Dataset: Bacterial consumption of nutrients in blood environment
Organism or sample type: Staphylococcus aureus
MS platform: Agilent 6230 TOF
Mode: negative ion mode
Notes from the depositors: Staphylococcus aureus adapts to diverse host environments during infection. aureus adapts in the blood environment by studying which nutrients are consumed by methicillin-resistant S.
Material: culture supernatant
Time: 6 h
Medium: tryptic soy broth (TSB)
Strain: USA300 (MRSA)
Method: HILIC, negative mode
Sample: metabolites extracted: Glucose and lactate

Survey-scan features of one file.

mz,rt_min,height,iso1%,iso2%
164.918,20.32,6.1e3,-,-
489.023,20.35,7.2e3,-,-
222.873,20.35,6.1e3,-,-
357.006,20.37,8.1e3,-,-
296.902,20.42,7.1e3,-,-
111.872,20.46,6.6e3,-,-
90.137,20.48,1.2e4,-,-
366.921,20.48,6.4e3,-,-
103.971,20.48,5.7e3,-,-
296.907,20.50,8.3e3,-,-
272.952,20.50,7.2e3,-,-
164.923,20.51,6.1e3,-,-
266.803,20.58,7.3e3,-,-
212.928,20.58,5.7e3,-,-
211.931,20.71,8.9e3,-,-
164.917,20.71,6.6e3,-,-
246.926,20.71,6.5e3,-,-
62.991,20.81,6.2e3,-,-
366.917,20.90,7.3e3,-,-
296.908,20.93,7.0e3,-,-
111.869,20.93,6.1e3,-,-
489.018,20.95,7.0e3,-,-
154.886,21.01,8.7e3,-,-
240.953,21.03,7.2e3,-,-
90.136,21.05,1.2e4,-,-
164.918,21.06,6.1e3,-,-
111.862,21.11,6.3e3,-,-
212.929,21.20,8.3e3,-,-
253.828,21.20,5.7e3,-,-
357.006,21.38,8.0e3,-,-
90.135,21.41,1.2e4,-,-
366.914,21.41,6.3e3,-,-
265.852,21.45,6.9e3,-,-
164.922,21.46,6.0e3,-,-
240.953,21.48,6.5e3,-,-
346.901,21.53,6.6e3,-,-
298.894,21.53,5.9e3,-,-
90.139,21.55,1.2e4,-,-
296.903,21.65,8.3e3,-,-
212.841,21.65,6.5e3,-,-
90.132,21.68,1.2e4,-,-
172.861,21.76,9.2e3,-,-
348.929,21.81,9.5e3,-,-
296.906,21.90,7.5e3,-,-
90.134,21.96,1.1e4,-,-
211.933,22.06,8.1e3,-,-
289.944,22.08,6.1e3,-,-
286.861,22.11,9.6e3,-,-
111.858,22.11,5.8e3,-,-
346.902,22.21,5.9e3,-,-
296.904,22.23,7.5e3,-,-
164.920,22.23,6.8e3,-,-
240.951,22.26,6.1e3,-,-
253.828,22.30,5.8e3,-,-
111.869,22.33,6.2e3,-,-
90.134,22.35,1.1e4,-,-
296.906,22.40,7.5e3,-,-
222.873,22.43,6.9e3,-,-
90.134,22.46,1.2e4,-,-
246.925,22.48,6.3e3,-,-
346.906,22.51,5.7e3,-,-
212.929,22.60,7.7e3,-,-
222.873,22.60,6.2e3,-,-
366.918,22.71,7.3e3,-,-
357.005,22.73,8.7e3,-,-
268.900,22.86,6.4e3,-,-
211.931,22.88,8.9e3,-,-
240.954,22.88,6.2e3,-,-
296.910,22.90,7.0e3,-,-
164.917,22.90,6.2e3,-,-
90.138,22.98,1.1e4,-,-
366.919,22.98,8.1e3,-,-
164.922,22.98,6.4e3,-,-
246.927,23.00,5.7e3,-,-
222.871,23.03,6.7e3,-,-
296.908,23.10,7.7e3,-,-
211.934,23.11,9.0e3,-,-
366.918,23.21,7.2e3,-,-
111.861,23.23,6.2e3,-,-
212.929,23.33,7.6e3,-,-
296.906,23.36,7.5e3,-,-
164.918,23.45,6.7e3,-,-
289.945,23.46,5.7e3,-,-
111.866,23.48,6.1e3,-,-
240.950,23.56,6.6e3,-,-
90.136,23.65,1.2e4,-,-
296.904,23.68,9.4e3,-,-
172.861,23.70,8.1e3,-,-
111.869,23.70,6.3e3,-,-
289.945,23.81,6.4e3,-,-
240.954,23.85,6.4e3,-,-
